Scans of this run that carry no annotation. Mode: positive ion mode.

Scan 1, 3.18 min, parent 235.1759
MEDIUM (10-40%): m/z 86.0967
STRONG (>40%): m/z 235.1778

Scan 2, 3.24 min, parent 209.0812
WEAK (<10%): m/z 106.0421,140.9573,148.0487,153.0615,166.0602,167.0610,178.0574,182.0869,191.0664
MEDIUM (10-40%): m/z 147.0440,177.0515,192.0724
STRONG (>40%): m/z 209.0776

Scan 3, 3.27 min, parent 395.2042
MEDIUM (10-40%): m/z 130.0640,168.0997,183.0691,295.1196,335.1759
STRONG (>40%): m/z 162.0663,167.0671,209.0713,211.0580,277.1015,317.0915,354.1409,377.1786,393.1921

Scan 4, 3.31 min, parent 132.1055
WEAK (<10%): m/z 113.9621
MEDIUM (10-40%): m/z 86.0959,115.0763
STRONG (>40%): m/z 132.1015

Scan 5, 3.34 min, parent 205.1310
WEAK (<10%): m/z 163.0025,166.0972,174.0379,187.0947,198.9568
MEDIUM (10-40%): m/z 165.1183,178.1212
STRONG (>40%): m/z 205.1290

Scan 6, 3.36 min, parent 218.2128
MEDIUM (10-40%): m/z 212.9914
STRONG (>40%): m/z 218.2106

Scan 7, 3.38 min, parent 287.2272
WEAK (<10%): m/z 219.0077,282.8860
MEDIUM (10-40%): m/z 114.9676,172.9791,187.1453,204.1120,209.1487,230.0587,260.0616,265.0745,271.1188,285.2752,287.2280
STRONG (>40%): m/z 184.1693

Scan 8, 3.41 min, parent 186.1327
WEAK (<10%): m/z 127.9942
MEDIUM (10-40%): m/z 76.0279,79.0189,97.0570,145.9324,181.1214
STRONG (>40%): m/z 163.1154

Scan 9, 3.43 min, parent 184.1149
WEAK (<10%): m/z 103.0616
MEDIUM (10-40%): m/z 116.9695,125.0783,138.9945,141.9513,143.0851,159.9667,161.0285,162.1091,163.1178,179.1073
STRONG (>40%): m/z 161.1010,184.1163

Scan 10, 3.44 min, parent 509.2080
MEDIUM (10-40%): m/z 107.0813,162.0385,197.0973,211.0895,251.1636,293.0858,309.1124,325.0805,331.2125,343.0985,470.1837,489.2464,507.1605
STRONG (>40%): m/z 181.0486

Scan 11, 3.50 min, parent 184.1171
WEAK (<10%): m/z 84.9334,103.0632
MEDIUM (10-40%): m/z 97.9638,99.0647,125.0705,141.9535,143.0875,144.0971,157.8520,165.0852,181.1263
STRONG (>40%): m/z 159.9659,161.0969,184.1169

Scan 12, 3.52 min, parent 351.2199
MEDIUM (10-40%): m/z 326.9951,333.2023,334.9163,349.1646
STRONG (>40%): m/z 103.0787,151.0921,159.1209,189.0056,209.2259,210.0057,220.0952,313.1046,324.8800,331.1156

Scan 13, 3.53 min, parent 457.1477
WEAK (<10%): m/z 398.9999,455.1252
MEDIUM (10-40%): m/z 184.1202,204.0948,209.0738,233.0672,263.9525,297.1517,401.0381,406.2430,409.1852,418.0013,455.1740
STRONG (>40%): m/z 457.1488

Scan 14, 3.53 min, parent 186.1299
WEAK (<10%): m/z 127.0997,145.1025,164.1109,182.1266
MEDIUM (10-40%): m/z 75.0220,145.0489,180.0232,181.1181,181.1320
STRONG (>40%): m/z 163.1147,186.1310

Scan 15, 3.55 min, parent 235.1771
WEAK (<10%): m/z 212.9538
MEDIUM (10-40%): m/z 86.0926,97.0591,125.0264,217.1058,218.1093
STRONG (>40%): m/z 235.1783

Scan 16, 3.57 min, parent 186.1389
WEAK (<10%): m/z 97.9925,135.0861,146.1023,161.1013,177.0190,179.9807
MEDIUM (10-40%): m/z 93.0345,103.0590,127.1008,145.1035,162.0047,164.1201
STRONG (>40%): m/z 163.1151,181.1277

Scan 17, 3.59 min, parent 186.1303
WEAK (<10%): m/z 99.0628,101.0375,127.0885,144.0928,164.0236,169.0841,181.9558
MEDIUM (10-40%): m/z 145.1075,158.0942,159.0597,164.1146,181.1249
STRONG (>40%): m/z 163.1149,186.1308

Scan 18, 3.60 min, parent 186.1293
WEAK (<10%): m/z 95.0169,99.0612,121.0668,151.0714,162.0033,182.1220
MEDIUM (10-40%): m/z 145.1058,169.0163
STRONG (>40%): m/z 163.1134,181.1258,186.1291

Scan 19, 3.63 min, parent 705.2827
WEAK (<10%): m/z 95.0500,124.0057,131.0501,173.0580,259.9980,329.1559,332.1353,410.2280,539.1276
MEDIUM (10-40%): m/z 163.0751,325.0870,343.1010,644.0049
STRONG (>40%): m/z 181.0479

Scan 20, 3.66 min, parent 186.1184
WEAK (<10%): m/z 127.0860,143.0816,162.0141
MEDIUM (10-40%): m/z 93.0383,111.0770,145.1028,161.9736,162.1075,164.1187,180.0053,182.1491
STRONG (>40%): m/z 163.1192,181.1281

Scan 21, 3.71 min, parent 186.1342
WEAK (<10%): m/z 102.0346,146.1064,183.1290
MEDIUM (10-40%): m/z 102.9709,127.0922,161.9623,165.1059
STRONG (>40%): m/z 163.1150,181.1253

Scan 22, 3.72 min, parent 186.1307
MEDIUM (10-40%): m/z 122.0580,126.0929,145.1017,161.1064,164.1109,175.0219,180.0271
STRONG (>40%): m/z 163.1185,181.1271,186.1328

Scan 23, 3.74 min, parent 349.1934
WEAK (<10%): m/z 292.1082
MEDIUM (10-40%): m/z 98.9736,127.1058,183.0709,212.0993,233.1164,241.1794,287.0564,312.2243,313.1494,347.1217
STRONG (>40%): m/z 349.1919

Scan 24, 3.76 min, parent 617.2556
WEAK (<10%): m/z 115.0347,119.0820,189.1290,228.9057,375.0985,410.2022,429.0897,485.2117,533.3175
MEDIUM (10-40%): m/z 212.9104,244.0305,308.1660,313.0648
STRONG (>40%): m/z 617.2470

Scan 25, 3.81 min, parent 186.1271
WEAK (<10%): m/z 84.9596,89.0390,99.0588,121.0653,145.1001,145.9102,162.9285,181.0889,181.1023,182.1231
MEDIUM (10-40%): m/z 164.1173,181.1248
STRONG (>40%): m/z 163.1148,186.1308

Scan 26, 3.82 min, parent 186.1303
WEAK (<10%): m/z 79.0214,111.0393,121.0637,135.0830,162.0695,165.1067,169.1222,182.1244
MEDIUM (10-40%): m/z 145.1031,164.1180
STRONG (>40%): m/z 163.1156,181.1244,186.1306

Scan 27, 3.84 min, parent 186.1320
WEAK (<10%): m/z 97.0443,125.0285,146.1051,162.8200,178.1353,182.1241
MEDIUM (10-40%): m/z 145.1055,164.1225,181.1226
STRONG (>40%): m/z 163.1150,186.1309

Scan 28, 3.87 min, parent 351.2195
MEDIUM (10-40%): m/z 181.0791,250.0512,302.9987
STRONG (>40%): m/z 97.0647,99.0449,209.1254,225.0435,243.1176,250.1563,282.0461,291.1264,347.1194,349.1743,349.1949

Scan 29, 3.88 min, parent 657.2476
MEDIUM (10-40%): m/z 149.0578,187.0255,189.0930,207.0636,263.0477,264.0937,298.9731,345.1422,359.1113,446.0691,597.1895
STRONG (>40%): m/z 181.0495,182.0492,343.1068

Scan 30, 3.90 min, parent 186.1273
WEAK (<10%): m/z 99.0634,107.0455,127.0962,128.0999,159.0068,165.1066
MEDIUM (10-40%): m/z 84.9590,145.1039
STRONG (>40%): m/z 163.1142,181.1236,186.1298

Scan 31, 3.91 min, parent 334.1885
MEDIUM (10-40%): m/z 297.0498
STRONG (>40%): m/z 99.0797,101.0644,139.1158,150.0726,167.0699,173.0569,204.0794,250.0625,255.0915,265.0715,274.1349,284.0847,317.1959

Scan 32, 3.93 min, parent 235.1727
MEDIUM (10-40%): m/z 99.9873,136.0076,164.0187,173.0596,175.1109,206.9778,207.1548,219.0716
STRONG (>40%): m/z 86.0957,137.0932,141.0569

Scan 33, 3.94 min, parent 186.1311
WEAK (<10%): m/z 97.9920,99.0629,107.0867,115.0580,121.0691,165.1076,169.1214,179.9416
MEDIUM (10-40%): m/z 77.0038,145.1053,164.1203,181.1251
STRONG (>40%): m/z 163.1142,186.1303

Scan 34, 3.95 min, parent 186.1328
WEAK (<10%): m/z 93.0405,115.0594,143.0860,145.0970,153.0940,162.0058,164.1203,169.0831,177.0158,182.1325
MEDIUM (10-40%): m/z 127.0952
STRONG (>40%): m/z 163.1140,181.1258,186.1317

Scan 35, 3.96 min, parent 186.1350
WEAK (<10%): m/z 117.0688,124.0369,145.0385,145.1116,164.1143
MEDIUM (10-40%): m/z 127.0869,181.1259,186.1312
STRONG (>40%): m/z 163.1161

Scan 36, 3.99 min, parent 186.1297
WEAK (<10%): m/z 95.0175,103.0596,121.0684,127.0892,144.9249,146.1076,165.1175,171.0996,176.0222
MEDIUM (10-40%): m/z 145.1035,164.1183,181.1235
STRONG (>40%): m/z 163.1156,186.1285

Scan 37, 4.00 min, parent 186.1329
WEAK (<10%): m/z 77.0044,81.0032,85.0449,113.0477,115.0545,141.0901,164.1129,171.0060,182.1308
MEDIUM (10-40%): m/z 127.0909,145.1052
STRONG (>40%): m/z 163.1143,181.1258,186.1303

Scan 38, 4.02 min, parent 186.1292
WEAK (<10%): m/z 83.0853,90.0435,93.0347,107.0497,121.0685,127.0929,146.9603,180.8287,181.9442
MEDIUM (10-40%): m/z 145.1040,164.1203,181.1276
STRONG (>40%): m/z 163.1156,186.1304

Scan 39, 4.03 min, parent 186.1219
WEAK (<10%): m/z 79.0220,93.0354,99.0646,107.0493,108.0553,121.0735,146.1058,159.0092,165.1136
MEDIUM (10-40%): m/z 127.0928,145.1031,164.1160
STRONG (>40%): m/z 163.1150,181.1261

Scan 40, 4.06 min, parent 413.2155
MEDIUM (10-40%): m/z 83.0476,109.0613,139.0778,149.1305,171.0613,183.1341,223.1007,283.1081,367.1167,375.1988,379.2264,396.3961,411.3637
STRONG (>40%): m/z 413.2156

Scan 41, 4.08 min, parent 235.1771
WEAK (<10%): m/z 177.0832,211.9340,217.1005,231.0818
MEDIUM (10-40%): m/z 117.0522,185.0832
STRONG (>40%): m/z 235.1798

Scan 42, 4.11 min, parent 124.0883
MEDIUM (10-40%): m/z 124.0320
STRONG (>40%): m/z 124.0853

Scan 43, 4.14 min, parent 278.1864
MEDIUM (10-40%): m/z 91.0516,105.0733,117.0716,177.0205,192.0878,193.1025,203.0566,203.0925,213.9844,218.1080,245.1719,273.0522
STRONG (>40%): m/z 191.0854,233.1310

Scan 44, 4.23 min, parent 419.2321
MEDIUM (10-40%): m/z 98.0681,132.0521,189.1185,213.1258,227.1308,228.1342,231.1196,232.1207,245.1362,306.2018,399.8470,402.2224,417.1394
STRONG (>40%): m/z 401.2171

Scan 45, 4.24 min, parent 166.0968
WEAK (<10%): m/z 137.1046
MEDIUM (10-40%): m/z 143.9982,162.0046
STRONG (>40%): m/z 166.0952

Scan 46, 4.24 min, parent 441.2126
WEAK (<10%): m/z 179.0648,238.0795
MEDIUM (10-40%): m/z 153.0533,153.1608,221.0594,221.0781,260.2145,305.0783,319.0152,360.9153,421.8630,431.0977,439.2189
STRONG (>40%): m/z 441.2130

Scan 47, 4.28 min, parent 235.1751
STRONG (>40%): m/z 86.0964,99.9876,125.0324,175.0293,175.0743,223.0627

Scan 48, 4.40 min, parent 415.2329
MEDIUM (10-40%): m/z 193.1306,261.1420,310.0883,311.1554,325.1727,367.9192
STRONG (>40%): m/z 178.0440,189.1080,227.1223,331.2138,352.9146,372.1565,378.2487,398.2153

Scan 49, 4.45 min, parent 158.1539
MEDIUM (10-40%): m/z 113.0595
STRONG (>40%): m/z 158.1540

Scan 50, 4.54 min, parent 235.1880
STRONG (>40%): m/z 192.9424,218.0926,219.1428

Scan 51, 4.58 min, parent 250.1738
WEAK (<10%): m/z 176.0304,206.9772
MEDIUM (10-40%): m/z 145.0507
STRONG (>40%): m/z 250.1768

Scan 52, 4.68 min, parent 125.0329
STRONG (>40%): m/z 102.9766,120.9819

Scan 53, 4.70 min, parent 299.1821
WEAK (<10%): m/z 293.8416
MEDIUM (10-40%): m/z 133.0763,165.1652,215.0249,221.1471,257.2470,281.2456
STRONG (>40%): m/z 299.1827

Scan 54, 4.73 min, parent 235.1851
MEDIUM (10-40%): m/z 219.1307,219.2058
STRONG (>40%): m/z 86.0945,125.0296,136.0080,177.0476,192.9425,211.9820,217.1224,228.9613

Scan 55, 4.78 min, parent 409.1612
WEAK (<10%): m/z 143.1073,179.1129,249.0199,325.0890,345.3116,365.9095
MEDIUM (10-40%): m/z 231.1424,267.1136,275.0302,342.1442,373.2074
STRONG (>40%): m/z 409.1554

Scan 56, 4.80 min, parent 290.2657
WEAK (<10%): m/z 237.0304,242.2523,248.2345,271.1317,272.2569
MEDIUM (10-40%): m/z 209.0842,288.2581,288.2992
STRONG (>40%): m/z 290.2698

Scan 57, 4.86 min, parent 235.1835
WEAK (<10%): m/z 86.0967,187.0346,230.9953
MEDIUM (10-40%): m/z 113.0591,113.9650,189.1604,217.1088,231.0723
STRONG (>40%): m/z 235.1802

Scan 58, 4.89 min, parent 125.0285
STRONG (>40%): m/z 84.9575

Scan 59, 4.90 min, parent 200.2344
WEAK (<10%): m/z 99.0790,128.9555,140.9611,159.0747,176.9784,195.0554
STRONG (>40%): m/z 200.2357

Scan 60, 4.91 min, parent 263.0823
STRONG (>40%): m/z 111.1129,235.0873

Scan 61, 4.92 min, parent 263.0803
WEAK (<10%): m/z 112.0396,123.0774,152.0732,227.0645,235.0838,239.9220,244.1200
MEDIUM (10-40%): m/z 92.9688,133.0427
STRONG (>40%): m/z 263.0837

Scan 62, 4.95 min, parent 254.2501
MEDIUM (10-40%): m/z 86.0614,109.1022,125.0295,131.0678,208.1005,214.1051,226.2276,236.2459,239.1414
STRONG (>40%): m/z 254.2462

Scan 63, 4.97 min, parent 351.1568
MEDIUM (10-40%): m/z 223.0837
STRONG (>40%): m/z 111.0834,128.9955,151.1124,189.0501,201.1208,210.0527,248.0415,249.1415,315.1554,334.2097,348.9787

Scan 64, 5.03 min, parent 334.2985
WEAK (<10%): m/z 167.0693,317.2896
MEDIUM (10-40%): m/z 102.0503,121.1055,194.9880,197.1207,241.0939,247.0687,270.0948,291.1529,301.1985,316.2761
STRONG (>40%): m/z 334.2963

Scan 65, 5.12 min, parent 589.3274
MEDIUM (10-40%): m/z 189.1107,213.1112,267.1616,384.2386,397.2198,416.2209,589.3315
STRONG (>40%): m/z 227.1296,383.2098,401.2161,402.2227,415.2324,553.3000,571.3099

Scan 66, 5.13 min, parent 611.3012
MEDIUM (10-40%): m/z 83.0483,101.0608,197.0791,211.0936,243.9133,283.0891,283.1502,423.2082,424.2105,437.2370,465.3165,595.0923,609.2788
STRONG (>40%): m/z 611.2976

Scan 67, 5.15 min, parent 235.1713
MEDIUM (10-40%): m/z 207.1294
STRONG (>40%): m/z 86.0967,177.1619,230.0018

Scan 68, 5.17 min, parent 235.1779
WEAK (<10%): m/z 86.0948,216.9243,217.1087
MEDIUM (10-40%): m/z 84.9558,101.0582
STRONG (>40%): m/z 235.1806

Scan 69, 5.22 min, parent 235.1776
WEAK (<10%): m/z 193.9916
MEDIUM (10-40%): m/z 85.8781,157.0167,194.9758
STRONG (>40%): m/z 235.1794

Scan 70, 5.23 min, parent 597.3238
WEAK (<10%): m/z 113.0592,133.1076,189.1192,211.0916,232.0477,260.2062,271.0846,398.1400,438.2321,441.0482
MEDIUM (10-40%): m/z 218.0880,437.2167,595.3356
STRONG (>40%): m/z 597.3176

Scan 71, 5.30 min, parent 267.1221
WEAK (<10%): m/z 87.0023
MEDIUM (10-40%): m/z 120.0527,131.0686,196.0616,225.1777,249.1441,265.1790
STRONG (>40%): m/z 119.0487

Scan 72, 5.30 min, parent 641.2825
MEDIUM (10-40%): m/z 107.0859,191.0960,195.0919,227.1408,228.0766,245.0777,283.0964,303.1130,341.2041,383.1260,454.1733,471.1951
STRONG (>40%): m/z 453.1779,641.2877

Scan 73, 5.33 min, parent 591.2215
MEDIUM (10-40%): m/z 98.0684,175.0774,189.0930,205.0454,248.0763,363.1586,383.8710,405.1756,571.7847,591.2283
STRONG (>40%): m/z 137.0601,203.1085,247.0550,327.1603

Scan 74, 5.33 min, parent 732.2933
WEAK (<10%): m/z 137.0583,151.0385,163.0685,179.0662,203.1207,293.1682,430.0897,521.2229,599.3725,695.0579
MEDIUM (10-40%): m/z 178.0542,327.1526,383.2037
STRONG (>40%): m/z 177.0541

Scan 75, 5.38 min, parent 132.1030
MEDIUM (10-40%): m/z 86.0959,105.0109
STRONG (>40%): m/z 132.1031

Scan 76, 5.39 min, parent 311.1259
MEDIUM (10-40%): m/z 169.0294
STRONG (>40%): m/z 268.2585,271.9557,280.8150,291.1888,293.1609

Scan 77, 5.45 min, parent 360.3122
WEAK (<10%): m/z 358.2043,358.2914
MEDIUM (10-40%): m/z 97.1042,99.9858,163.0824,176.9163,231.1001,255.2304,256.2382,279.2269,282.2495,331.1697,339.0178
STRONG (>40%): m/z 360.3151

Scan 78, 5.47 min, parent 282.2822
WEAK (<10%): m/z 149.1325,196.2048,244.0425,245.0274,265.2357,265.2719,278.7101
MEDIUM (10-40%): m/z 252.2744
STRONG (>40%): m/z 282.2835

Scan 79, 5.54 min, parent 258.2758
WEAK (<10%): m/z 189.0524,226.2538,240.2634
MEDIUM (10-40%): m/z 213.9826,242.1047
STRONG (>40%): m/z 258.2744

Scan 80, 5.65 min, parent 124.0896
WEAK (<10%): m/z 123.0425,123.0911,124.1436
MEDIUM (10-40%): m/z 124.0357
STRONG (>40%): m/z 124.0850

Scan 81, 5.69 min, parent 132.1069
WEAK (<10%): m/z 102.0661
STRONG (>40%): m/z 86.0975

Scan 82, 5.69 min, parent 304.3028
MEDIUM (10-40%): m/z 237.0854,254.1688,301.1555
STRONG (>40%): m/z 91.0547,95.0855,212.2363,263.0970

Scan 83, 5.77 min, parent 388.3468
WEAK (<10%): m/z 211.0891,240.2676,386.2393
MEDIUM (10-40%): m/z 189.0887,245.1483,270.2538,271.2516,304.1061,319.1190,327.0222,335.2923,373.1395
STRONG (>40%): m/z 269.2493,388.3414

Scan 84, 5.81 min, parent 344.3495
MEDIUM (10-40%): m/z 106.0897,127.0710,222.8978,255.2279,297.2877,328.3287,342.3455
STRONG (>40%): m/z 344.3478

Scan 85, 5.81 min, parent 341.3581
WEAK (<10%): m/z 125.0305,339.3006
MEDIUM (10-40%): m/z 135.1155,165.1716,172.0803,217.1409,221.1814,224.1292,295.6857,297.2884,297.3145,299.2186,339.1298
STRONG (>40%): m/z 296.2945

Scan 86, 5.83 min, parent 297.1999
MEDIUM (10-40%): m/z 109.0998,197.1311,205.0326,209.9870,215.0270,239.2236,279.1727,289.1631
STRONG (>40%): m/z 97.0634,211.9503,279.2308,295.2239,297.1979

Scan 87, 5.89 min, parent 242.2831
WEAK (<10%): m/z 185.0851,224.1613
MEDIUM (10-40%): m/z 161.0758,227.1069
STRONG (>40%): m/z 242.2813

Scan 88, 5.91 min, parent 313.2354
WEAK (<10%): m/z 246.7618
MEDIUM (10-40%): m/z 171.0948,189.1151,213.0939,249.1881,266.0897,311.1600
STRONG (>40%): m/z 313.2328

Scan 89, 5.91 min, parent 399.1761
WEAK (<10%): m/z 183.0992,210.1084,251.1638,271.1769,281.2504,297.2935,300.1461,317.1429,381.2069,383.2376
MEDIUM (10-40%): m/z 223.1697,311.1724,399.1792
STRONG (>40%): m/z 296.2930

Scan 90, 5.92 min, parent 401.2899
WEAK (<10%): m/z 172.8583,191.0229,195.0210,236.9296,282.1603,298.2997,341.1693,345.2067,359.2479,399.0393
MEDIUM (10-40%): m/z 297.2966,399.1682
STRONG (>40%): m/z 296.2933,401.2856

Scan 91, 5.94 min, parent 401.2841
WEAK (<10%): m/z 224.0819,320.1719,343.0373,399.2676
MEDIUM (10-40%): m/z 132.1005,213.0280,228.1879,235.0825,263.0820,296.2999,297.2897,382.4116,399.1786
STRONG (>40%): m/z 401.2865

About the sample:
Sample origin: Homo sapiens
Mass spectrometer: maXis
Preparation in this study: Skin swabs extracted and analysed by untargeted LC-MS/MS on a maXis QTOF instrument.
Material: skin swab
Clinical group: healthy
Title: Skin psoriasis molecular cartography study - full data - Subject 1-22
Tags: Skin, Psoriasis
Accession: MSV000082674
